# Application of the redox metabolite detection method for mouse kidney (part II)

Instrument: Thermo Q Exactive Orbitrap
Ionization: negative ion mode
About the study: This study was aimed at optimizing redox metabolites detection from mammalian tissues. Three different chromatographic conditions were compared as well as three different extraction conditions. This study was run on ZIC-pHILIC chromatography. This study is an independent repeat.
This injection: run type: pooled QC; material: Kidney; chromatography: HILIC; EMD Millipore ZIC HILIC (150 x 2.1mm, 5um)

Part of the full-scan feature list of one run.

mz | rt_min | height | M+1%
678.956 | 8.16 | 2.8e5 | -
257.982 | 8.16 | 2.8e5 | -
323.043 | 8.16 | 2.6e5 | -
241.144 | 8.16 | 1.4e5 | -
198.986 | 8.16 | 1.2e5 | -
585.024 | 8.16 | 1.2e5 | -
215.033 | 8.16 | 1.1e5 | -
309.916 | 8.16 | 1.1e5 | -
102.056 | 8.16 | 1.0e5 | -
349.039 | 8.16 | 1.0e5 | -
462.004 | 8.16 | 8.8e4 | -
396.961 | 8.16 | 8.0e4 | -
334.059 | 8.18 | 2.3e5 | 20
546.957 | 8.18 | 1.9e5 | 31
144.111 | 8.18 | 1.6e5 | -
111.000 | 8.18 | 1.6e5 | -
531.000 | 8.18 | 1.3e5 | -
317.109 | 8.18 | 1.3e5 | -
162.013 | 8.18 | 1.2e5 | -
149.097 | 8.18 | 1.2e5 | -
145.123 | 8.18 | 1.1e5 | -
284.267 | 8.18 | 1.0e5 | -
341.036 | 8.18 | 8.8e4 | -
379.033 | 8.18 | 8.3e4 | -
250.145 | 8.20 | 1.0e5 | -
96.977 | 8.21 | 3.0e5 | -
219.045 | 8.21 | 2.5e5 | -
125.900 | 8.21 | 1.8e5 | -
312.168 | 8.21 | 1.4e5 | -
530.016 | 8.23 | 9.3e4 | -
217.048 | 8.23 | 8.5e5 | -
157.037 | 8.23 | 7.5e5 | -
381.085 | 8.23 | 6.6e5 | 18
324.098 | 8.23 | 3.4e5 | -
160.025 | 8.23 | 3.2e5 | -
353.090 | 8.23 | 2.5e5 | 14
273.109 | 8.23 | 2.1e5 | -
437.026 | 8.23 | 2.0e5 | -
380.088 | 8.23 | 1.6e5 | -
227.008 | 8.23 | 1.2e5 | -
247.994 | 8.23 | 1.2e5 | -
213.143 | 8.23 | 9.9e4 | -
331.028 | 8.23 | 7.9e4 | -
134.047 | 8.26 | 1.6e5 | -
274.129 | 8.26 | 1.5e5 | -
594.063 | 8.26 | 1.3e5 | 29
294.179 | 8.26 | 7.9e4 | -
122.991 | 8.26 | 7.9e4 | -
226.039 | 8.28 | 1.7e5 | -
88.040 | 8.31 | 4.8e5 | -
381.981 | 8.31 | 2.6e5 | -
372.124 | 8.31 | 2.4e5 | -
257.981 | 8.31 | 2.3e5 | -
158.127 | 8.31 | 1.6e5 | -
250.039 | 8.31 | 1.2e5 | -
166.975 | 8.31 | 1.2e5 | -
369.085 | 8.31 | 1.1e5 | -
399.095 | 8.31 | 1.0e5 | -
200.174 | 8.31 | 1.0e5 | -
116.072 | 8.31 | 9.9e4 | -
219.027 | 8.31 | 9.2e4 | -
370.062 | 8.31 | 8.4e4 | -
409.043 | 8.31 | 8.4e4 | -
371.137 | 8.33 | 3.0e5 | 20
199.001 | 8.33 | 2.9e5 | -
319.031 | 8.33 | 1.7e5 | 6
386.034 | 8.33 | 1.6e5 | -
285.045 | 8.33 | 1.4e5 | -
182.007 | 8.33 | 9.8e4 | -
200.020 | 8.33 | 9.7e4 | -
243.046 | 8.33 | 9.0e4 | -
91.040 | 8.33 | 8.8e4 | -
326.188 | 8.33 | 8.8e4 | -
380.100 | 8.33 | 8.2e4 | -
212.018 | 8.33 | 8.0e4 | -
203.054 | 8.36 | 6.2e5 | -
382.063 | 8.36 | 5.8e5 | 14
297.883 | 8.36 | 2.2e5 | -
144.975 | 8.36 | 1.9e5 | -
163.061 | 8.36 | 1.4e5 | -
370.140 | 8.36 | 1.2e5 | -
182.964 | 8.36 | 1.1e5 | -
403.061 | 8.36 | 1.1e5 | -
289.140 | 8.36 | 9.8e4 | -
315.396 | 8.38 | 9.2e4 | -
288.120 | 8.38 | 4.3e5 | 13
257.981 | 8.38 | 3.4e5 | -
122.967 | 8.38 | 1.7e5 | -
154.015 | 8.38 | 1.7e5 | -
290.088 | 8.38 | 1.2e5 | -
334.047 | 8.38 | 9.4e4 | -
363.038 | 8.38 | 8.5e4 | -
169.014 | 8.41 | 2.7e5 | -
320.092 | 8.41 | 2.6e5 | -
355.088 | 8.41 | 2.4e5 | 15
245.007 | 8.41 | 1.6e5 | -
194.991 | 8.43 | 3.9e5 | -
348.057 | 8.43 | 1.8e5 | -
179.020 | 8.43 | 1.6e5 | -
376.137 | 8.43 | 1.6e5 | 9
151.001 | 8.43 | 1.1e5 | -
169.087 | 8.43 | 9.8e4 | -
153.092 | 8.43 | 7.9e4 | -
281.015 | 8.43 | 7.9e4 | -
295.885 | 8.46 | 2.7e5 | -
305.051 | 8.46 | 1.3e5 | -
205.160 | 8.46 | 1.1e5 | -
317.063 | 8.46 | 9.3e4 | -
364.052 | 8.48 | 4.9e5 | -
125.900 | 8.48 | 1.9e5 | -
144.030 | 8.48 | 1.5e5 | -
224.083 | 8.48 | 1.5e5 | -
114.020 | 8.48 | 1.3e5 | -
166.999 | 8.48 | 1.3e5 | -
183.103 | 8.48 | 1.3e5 | -
366.068 | 8.48 | 1.3e5 | -
155.994 | 8.48 | 1.2e5 | -
129.024 | 8.48 | 1.2e5 | -
320.062 | 8.48 | 1.2e5 | -
198.088 | 8.48 | 9.9e4 | -
194.082 | 8.48 | 8.8e4 | -
160.949 | 8.48 | 8.7e4 | -
187.061 | 8.48 | 8.3e4 | -
353.036 | 8.51 | 5.4e5 | 14
284.125 | 8.51 | 2.1e5 | -
369.121 | 8.51 | 1.8e5 | 27
227.071 | 8.51 | 1.5e5 | -
122.036 | 8.51 | 1.0e5 | -
113.061 | 8.51 | 8.5e4 | -
258.944 | 8.51 | 8.2e4 | -
394.965 | 8.53 | 6.8e5 | -
387.018 | 8.53 | 1.4e5 | -
256.991 | 8.53 | 1.2e5 | -
371.020 | 8.53 | 1.2e5 | -
127.004 | 8.53 | 9.9e4 | -
168.012 | 8.53 | 8.3e4 | -
83.014 | 8.56 | 5.0e5 | -
141.980 | 8.56 | 5.0e5 | -
431.142 | 8.56 | 1.6e5 | 20
146.046 | 8.56 | 1.6e5 | -
369.008 | 8.56 | 1.6e5 | -
144.002 | 8.56 | 1.5e5 | -
349.030 | 8.56 | 1.3e5 | -
254.698 | 8.56 | 1.1e5 | -
237.099 | 8.56 | 8.9e4 | -
408.059 | 8.57 | 1.3e5 | -
294.993 | 8.57 | 9.5e4 | -
203.104 | 8.58 | 2.8e5 | -
201.052 | 8.58 | 1.2e5 | -
159.066 | 8.58 | 1.2e5 | -
118.041 | 8.58 | 1.0e5 | -
308.099 | 8.60 | 5.4e5 | 12
189.088 | 8.60 | 3.4e5 | -
405.089 | 8.60 | 2.0e5 | -
213.002 | 8.60 | 1.6e5 | -
332.012 | 8.60 | 1.6e5 | -
125.900 | 8.60 | 1.5e5 | -
91.040 | 8.60 | 1.1e5 | -
405.029 | 8.60 | 1.0e5 | -
287.004 | 8.60 | 9.3e4 | -
215.033 | 8.63 | 6.2e5 | -
218.030 | 8.63 | 3.1e5 | -
197.055 | 8.63 | 2.6e5 | -
152.980 | 8.63 | 2.5e5 | -
283.030 | 8.63 | 2.1e5 | -
354.076 | 8.63 | 1.3e5 | 36
255.019 | 8.63 | 1.3e5 | -
154.999 | 8.63 | 8.7e4 | -
74.993 | 8.63 | 8.6e4 | -
255.012 | 8.63 | 8.5e4 | -
99.045 | 8.63 | 8.4e4 | -
378.085 | 8.63 | 8.3e4 | -
172.025 | 8.63 | 8.0e4 | -
371.047 | 8.65 | 4.0e5 | -
383.986 | 8.65 | 4.0e5 | -
292.067 | 8.65 | 3.7e5 | 19
90.971 | 8.65 | 2.8e5 | -
366.040 | 8.65 | 2.6e5 | -
236.005 | 8.65 | 2.3e5 | -
323.079 | 8.65 | 2.2e5 | -
166.023 | 8.65 | 1.1e5 | -
149.034 | 8.65 | 9.5e4 | -
367.069 | 8.65 | 8.7e4 | 16
310.078 | 8.67 | 7.0e5 | -
353.073 | 8.68 | 9.5e5 | -
318.131 | 8.68 | 3.2e5 | 19
298.114 | 8.68 | 2.8e5 | -
465.028 | 8.68 | 2.6e5 | 21
375.078 | 8.68 | 2.0e5 | 8
145.051 | 8.68 | 1.7e5 | -
396.083 | 8.68 | 1.2e5 | -
100.012 | 8.68 | 1.0e5 | -
223.028 | 8.68 | 8.6e4 | -
354.093 | 8.68 | 8.0e4 | -
383.100 | 8.70 | 4.3e5 | -
141.017 | 8.70 | 2.9e5 | -
193.072 | 8.70 | 2.1e5 | -
388.082 | 8.70 | 2.0e5 | -
217.029 | 8.70 | 1.8e5 | -
370.099 | 8.70 | 1.6e5 | -
352.093 | 8.70 | 1.5e5 | -
382.104 | 8.70 | 1.4e5 | -
333.046 | 8.70 | 1.3e5 | -
419.068 | 8.70 | 1.3e5 | -
380.047 | 8.70 | 1.2e5 | -
376.046 | 8.70 | 9.6e4 | -
74.025 | 8.70 | 9.0e4 | -
547.169 | 8.70 | 8.1e4 | -
233.030 | 8.70 | 7.9e4 | -
321.046 | 8.72 | 4.1e5 | -
367.105 | 8.73 | 9.2e5 | 15
143.035 | 8.73 | 8.0e5 | -
83.014 | 8.73 | 7.1e5 | -
353.089 | 8.73 | 6.7e5 | -
353.054 | 8.73 | 5.7e5 | 14
219.070 | 8.73 | 3.7e5 | -
149.045 | 8.73 | 2.6e5 | -
365.053 | 8.73 | 2.5e5 | -
381.031 | 8.73 | 2.5e5 | -
686.103 | 8.73 | 2.4e5 | 35
366.109 | 8.73 | 2.4e5 | -
397.080 | 8.73 | 2.2e5 | 18
245.012 | 8.73 | 2.2e5 | -
610.610 | 8.73 | 2.1e5 | 26
172.958 | 8.73 | 2.0e5 | -
176.044 | 8.73 | 1.9e5 | -
162.041 | 8.73 | 1.9e5 | -
153.017 | 8.73 | 1.7e5 | -
130.999 | 8.73 | 1.5e5 | -
293.051 | 8.73 | 1.5e5 | -
391.032 | 8.73 | 1.5e5 | -
191.067 | 8.73 | 1.1e5 | -
396.096 | 8.73 | 8.8e4 | -
311.081 | 8.73 | 8.7e4 | -
379.069 | 8.75 | 9.5e5 | -
378.073 | 8.75 | 2.5e5 | -
288.120 | 8.75 | 2.4e5 | -
103.999 | 8.75 | 1.9e5 | -
334.126 | 8.75 | 1.5e5 | 6
275.041 | 8.75 | 1.3e5 | -
167.045 | 8.75 | 1.2e5 | -
200.174 | 8.75 | 1.2e5 | -
398.058 | 8.75 | 1.1e5 | -
120.038 | 8.75 | 1.1e5 | -
353.993 | 8.75 | 1.1e5 | -
299.017 | 8.75 | 1.0e5 | -
328.079 | 8.77 | 5.0e5 | -
346.089 | 8.77 | 4.6e5 | 16
359.120 | 8.77 | 2.6e5 | -
102.020 | 8.78 | 7.5e5 | -
665.122 | 8.78 | 6.8e5 | 21
123.902 | 8.78 | 3.1e5 | -
227.992 | 8.78 | 2.3e5 | -
304.061 | 8.78 | 2.0e5 | -
395.064 | 8.78 | 1.6e5 | -
102.028 | 8.78 | 1.5e5 | -
406.737 | 8.78 | 1.5e5 | 48
380.073 | 8.78 | 1.4e5 | -
94.993 | 8.78 | 1.1e5 | -
224.065 | 8.78 | 8.1e4 | -
229.988 | 8.78 | 8.0e4 | -
73.792 | 8.78 | 7.9e4 | -
310.724 | 8.80 | 1.5e5 | -
163.073 | 8.80 | 3.4e5 | -
486.056 | 8.80 | 2.5e5 | 6
127.999 | 8.80 | 1.4e5 | -
288.917 | 8.80 | 9.6e4 | -
374.054 | 8.80 | 9.6e4 | -
231.099 | 8.80 | 9.3e4 | -
326.060 | 8.80 | 8.2e4 | -
363.074 | 8.83 | 8.0e5 | 10
341.073 | 8.83 | 5.9e5 | 14
337.041 | 8.83 | 5.2e5 | 13
304.079 | 8.83 | 3.3e5 | 19
349.058 | 8.83 | 2.9e5 | -
362.078 | 8.83 | 2.8e5 | -
152.044 | 8.83 | 2.7e5 | -
411.165 | 8.83 | 2.2e5 | 32
88.988 | 8.83 | 2.1e5 | -
333.077 | 8.83 | 1.7e5 | -
105.936 | 8.83 | 1.6e5 | -
131.065 | 8.83 | 1.4e5 | -
241.144 | 8.83 | 1.3e5 | -
561.182 | 8.83 | 1.2e5 | -
257.114 | 8.83 | 1.2e5 | -
357.142 | 8.83 | 9.4e4 | -
390.048 | 8.83 | 9.4e4 | -
300.120 | 8.83 | 8.5e4 | -
118.014 | 8.85 | 2.3e5 | -
321.104 | 8.85 | 1.9e5 | -
366.068 | 8.85 | 1.7e5 | -
311.062 | 8.85 | 1.5e5 | -
401.069 | 8.85 | 1.1e5 | -
392.064 | 8.85 | 9.0e4 | -
234.008 | 8.85 | 8.8e4 | -
278.002 | 8.85 | 8.5e4 | -
230.986 | 8.85 | 8.2e4 | -
376.138 | 8.85 | 7.9e4 | -
339.057 | 8.87 | 8.5e5 | -
310.125 | 8.87 | 8.4e5 | 15
386.122 | 8.87 | 5.5e5 | -
447.139 | 8.87 | 3.2e5 | -
210.034 | 8.87 | 2.1e5 | -
114.028 | 8.87 | 1.9e5 | -
630.143 | 8.87 | 1.5e5 | -
228.205 | 8.87 | 1.4e5 | -
371.024 | 8.87 | 1.3e5 | -
281.015 | 8.87 | 1.2e5 | -
220.147 | 8.87 | 1.2e5 | -
237.002 | 8.87 | 1.0e5 | -
624.156 | 8.87 | 1.0e5 | -
317.120 | 8.87 | 9.8e4 | -
318.004 | 8.87 | 9.3e4 | -
263.070 | 8.87 | 9.3e4 | -
454.110 | 8.87 | 8.7e4 | -
254.988 | 8.87 | 8.7e4 | -
250.153 | 8.87 | 8.3e4 | -
341.052 | 8.87 | 8.2e4 | -
245.114 | 8.89 | 7.7e5 | 18
130.051 | 8.90 | 7.4e5 | -
386.066 | 8.90 | 4.8e5 | -
198.025 | 8.90 | 4.1e5 | -
128.035 | 8.90 | 3.7e5 | -
180.059 | 8.90 | 2.6e5 | -
295.032 | 8.90 | 2.1e5 | -
588.175 | 8.90 | 2.0e5 | -
292.072 | 8.90 | 1.9e5 | -
466.133 | 8.90 | 1.6e5 | -
299.101 | 8.90 | 1.4e5 | -
340.078 | 8.90 | 1.3e5 | -
284.267 | 8.90 | 1.3e5 | -
286.104 | 8.90 | 1.1e5 | -
644.270 | 8.90 | 1.1e5 | -
249.171 | 8.90 | 1.1e5 | -
319.048 | 8.90 | 1.1e5 | -
322.089 | 8.90 | 9.7e4 | -
78.959 | 8.92 | 9.1e5 | -
192.988 | 8.92 | 8.3e5 | -
316.117 | 8.92 | 7.0e5 | -
448.123 | 8.92 | 4.5e5 | -
346.127 | 8.92 | 3.2e5 | -
196.984 | 8.92 | 2.4e5 | -
352.083 | 8.92 | 1.9e5 | -
418.148 | 8.92 | 1.6e5 | -
690.237 | 8.92 | 1.6e5 | -
513.198 | 8.94 | 5.7e5 | -
189.004 | 8.95 | 7.3e5 | -
333.067 | 8.95 | 5.5e5 | -
129.092 | 8.95 | 4.2e5 | -
442.125 | 8.95 | 4.1e5 | -
300.085 | 8.95 | 3.8e5 | -
356.111 | 8.95 | 3.4e5 | -
329.120 | 8.95 | 2.8e5 | -
72.993 | 8.95 | 2.6e5 | -
253.002 | 8.95 | 2.4e5 | -
235.170 | 8.95 | 2.2e5 | -
345.143 | 8.95 | 1.8e5 | -
296.025 | 8.95 | 1.6e5 | -
340.060 | 8.95 | 1.6e5 | -
309.047 | 8.95 | 1.5e5 | -
346.074 | 8.97 | 8.2e4 | -
228.081 | 8.97 | 9.2e5 | -
316.034 | 8.97 | 7.6e5 | -
125.001 | 8.97 | 7.4e5 | -
689.234 | 8.97 | 5.9e5 | -
638.215 | 8.97 | 4.6e5 | 14
282.252 | 8.97 | 3.4e5 | -
575.200 | 8.97 | 3.3e5 | 14
265.020 | 8.97 | 2.7e5 | -
485.184 | 8.97 | 2.2e5 | -
609.164 | 8.99 | 9.3e5 | 13
241.072 | 8.99 | 8.1e5 | -
124.012 | 8.99 | 6.3e5 | -
814.249 | 8.99 | 5.6e5 | -
302.136 | 8.99 | 5.4e5 | -
174.964 | 8.99 | 5.3e5 | -
514.201 | 8.99 | 2.2e5 | -
269.248 | 8.99 | 1.9e5 | -
346.038 | 9.01 | 2.0e5 | -
318.080 | 9.01 | 1.9e5 | -
351.039 | 9.01 | 9.3e4 | -
779.195 | 9.02 | 9.4e5 | -
124.002 | 9.02 | 7.5e5 | -
369.056 | 9.02 | 6.8e5 | -
865.267 | 9.02 | 5.0e5 | -
318.077 | 9.02 | 4.9e5 | -
429.113 | 9.02 | 4.2e5 | -
368.038 | 9.02 | 3.2e5 | -
526.119 | 9.02 | 3.1e5 | -
298.023 | 9.02 | 2.4e5 | -
366.068 | 9.02 | 2.2e5 | -
299.032 | 9.02 | 2.1e5 | -
404.114 | 9.04 | 4.4e5 | -
305.051 | 9.04 | 2.3e5 | -
325.184 | 9.04 | 4.1e5 | -
303.038 | 9.04 | 3.3e5 | -
333.076 | 9.04 | 3.0e5 | -
262.153 | 9.04 | 2.7e5 | -
441.181 | 9.04 | 2.3e5 | -
345.143 | 9.04 | 2.1e5 | -
